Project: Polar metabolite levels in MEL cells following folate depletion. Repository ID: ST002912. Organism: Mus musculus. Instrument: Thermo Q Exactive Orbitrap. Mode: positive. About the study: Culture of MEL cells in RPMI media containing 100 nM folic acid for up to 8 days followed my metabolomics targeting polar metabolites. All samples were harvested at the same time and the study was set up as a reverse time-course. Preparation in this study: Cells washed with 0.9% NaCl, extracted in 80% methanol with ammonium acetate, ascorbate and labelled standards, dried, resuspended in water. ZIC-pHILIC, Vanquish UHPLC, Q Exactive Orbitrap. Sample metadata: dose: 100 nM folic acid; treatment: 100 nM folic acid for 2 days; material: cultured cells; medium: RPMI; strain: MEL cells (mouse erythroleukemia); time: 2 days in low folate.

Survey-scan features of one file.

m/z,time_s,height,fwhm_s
527.925,702,1.0e5,9
433.113,702,1.0e5,13
145.985,702,1.0e5,229
506.993,702,9.6e4,14
290.268,702,7.8e4,113
256.175,702,7.3e4,149
520.100,706,7.8e4,12
388.030,707,2.8e5,21
279.166,707,7.8e4,16
180.086,709,2.0e5,91
146.165,709,1.5e5,26
168.990,712,3.2e5,12
371.265,712,2.2e5,21
234.077,712,1.9e5,21
746.098,712,1.6e5,21
330.072,712,1.6e5,35
399.144,712,1.3e5,31
326.056,712,1.2e5,13
250.051,712,9.7e4,9
257.233,712,8.8e4,42
657.122,712,7.6e4,12
407.086,713,6.4e5,13
635.140,714,8.6e5,12
454.096,714,7.0e5,12
238.038,714,4.3e5,14
651.106,714,2.0e5,14
150.979,714,1.2e5,12
484.116,714,1.1e5,13
638.144,714,9.8e4,9
170.117,714,7.9e4,189
310.086,716,4.4e5,19
308.584,716,2.8e5,13
259.092,716,2.3e5,10
669.078,716,6.9e4,9
278.087,718,7.0e4,12
590.089,719,6.1e5,14
520.970,720,4.4e5,14
97.027,721,2.3e5,16
212.091,721,1.3e5,16
140.997,721,1.0e5,42
620.898,721,9.0e4,12
522.969,721,7.5e4,10
536.949,722,2.1e5,13
522.921,723,7.5e5,12
276.195,723,6.5e5,261
405.009,723,6.1e5,13
506.959,723,5.4e5,19
524.955,723,4.5e5,15
259.021,723,3.9e5,13
540.933,723,3.5e5,13
245.076,723,3.3e5,12
97.029,723,2.5e5,16
578.924,723,2.3e5,14
968.943,723,2.3e5,12
277.031,723,2.1e5,13
537.898,723,1.8e5,12
528.924,723,1.7e5,13
419.036,723,1.6e5,14
188.115,723,1.2e5,12
441.101,723,1.2e5,15
521.973,723,1.1e5,14
375.223,723,1.0e5,13
530.033,723,9.7e4,16
130.933,723,9.1e4,12
604.922,723,8.6e4,9
990.913,723,8.5e4,9
177.957,723,8.3e4,12
212.084,723,8.2e4,42
426.990,723,7.9e4,14
212.087,723,7.8e4,28
439.938,723,7.6e4,13
585.932,723,7.1e4,14
182.023,723,7.0e4,51
253.102,723,6.8e4,24
544.903,724,1.3e5,14
383.399,726,6.6e5,59
239.139,726,5.4e5,217
243.026,726,4.3e5,19
416.985,726,1.8e5,22
325.042,726,1.7e5,16
417.969,728,5.0e5,14
225.015,728,2.1e5,16
824.971,728,2.1e5,12
445.035,728,1.5e5,21
372.237,728,1.4e5,144
502.033,728,1.0e5,13
434.996,728,9.6e4,13
151.096,728,9.5e4,192
313.175,728,8.1e4,149
528.941,728,7.2e4,20
127.039,730,1.2e5,21
862.916,730,1.0e5,12
846.942,730,1.0e5,12
98.984,730,8.5e4,16
292.982,733,6.9e5,13
362.985,733,6.1e5,14
314.963,733,2.0e5,14
419.976,733,1.9e5,16
358.029,733,1.6e5,16
340.019,733,1.5e5,15
